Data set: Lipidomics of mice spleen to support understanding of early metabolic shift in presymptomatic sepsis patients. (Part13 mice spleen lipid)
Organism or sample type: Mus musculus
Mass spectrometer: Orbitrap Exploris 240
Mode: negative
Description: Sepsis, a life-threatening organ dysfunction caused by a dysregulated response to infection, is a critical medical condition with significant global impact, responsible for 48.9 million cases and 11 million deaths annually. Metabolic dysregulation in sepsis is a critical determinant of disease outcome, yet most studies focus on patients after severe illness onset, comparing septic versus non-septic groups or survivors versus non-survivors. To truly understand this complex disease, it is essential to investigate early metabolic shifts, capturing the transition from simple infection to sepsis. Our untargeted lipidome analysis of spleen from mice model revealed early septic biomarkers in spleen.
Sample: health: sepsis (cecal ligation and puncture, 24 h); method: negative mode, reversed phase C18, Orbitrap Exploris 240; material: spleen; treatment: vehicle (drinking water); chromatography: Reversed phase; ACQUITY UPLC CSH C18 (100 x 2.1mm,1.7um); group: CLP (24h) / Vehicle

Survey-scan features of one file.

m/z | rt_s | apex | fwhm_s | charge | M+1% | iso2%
310.870 | 45 | 2.2e5 | 3 | - | - | -
677.222 | 45 | 2.1e5 | 3 | - | - | -
395.005 | 45 | 1.9e5 | 3 | - | - | -
378.950 | 45 | 1.7e5 | 6 | - | - | -
210.884 | 45 | 1.6e5 | 5 | - | - | -
225.025 | 46 | 1.2e6 | 5 | - | - | -
226.007 | 46 | 9.5e5 | 3 | - | - | -
381.987 | 46 | 8.4e5 | 5 | 1 | 23 | -
405.011 | 46 | 8.1e5 | 5 | 1 | 21 | -
241.057 | 46 | 5.7e5 | 4 | - | - | -
240.059 | 46 | 5.5e5 | 5 | - | - | -
459.980 | 46 | 5.2e5 | 5 | - | - | -
339.056 | 46 | 5.0e5 | 4 | 1 | 19 | -
338.984 | 46 | 4.2e5 | 5 | - | - | -
429.050 | 46 | 2.6e5 | 3 | 1 | 30 | -
400.972 | 46 | 2.6e5 | 5 | - | - | -
201.071 | 46 | 2.2e5 | 5 | - | - | -
476.011 | 46 | 2.2e5 | 5 | - | - | -
384.949 | 46 | 2.0e5 | 4 | - | - | -
375.024 | 46 | 1.8e5 | 6 | - | - | -
387.959 | 46 | 1.7e5 | 4 | - | - | -
346.018 | 46 | 1.6e5 | 14 | - | - | -
248.900 | 46 | 1.6e5 | 17 | - | - | -
321.982 | 46 | 1.3e6 | 5 | 1 | 28 | 10
431.026 | 46 | 1.2e6 | 3 | 1 | 33 | 17
423.936 | 46 | 1.0e6 | 5 | 1 | 23 | 41
608.036 | 46 | 1.0e6 | 5 | 1 | 48 | 30
530.042 | 46 | 9.1e5 | 5 | 1 | 37 | -
307.159 | 46 | 8.0e5 | 3 | - | - | -
449.951 | 46 | 6.6e5 | 3 | 1 | 33 | 40
327.034 | 46 | 6.3e5 | 5 | - | - | -
386.981 | 46 | 2.5e5 | 5 | - | - | -
502.859 | 46 | 2.4e5 | 41 | - | - | -
398.036 | 46 | 1.9e5 | 7 | - | - | -
465.982 | 46 | 1.7e5 | 4 | - | - | -
261.115 | 46 | 1.6e5 | 4 | - | - | -
371.958 | 47 | 8.0e5 | 4 | 1 | 20 | -
396.959 | 47 | 7.3e5 | 4 | - | - | -
297.153 | 47 | 7.2e5 | 5 | 1 | 17 | 16
377.946 | 47 | 5.6e5 | 3 | - | - | -
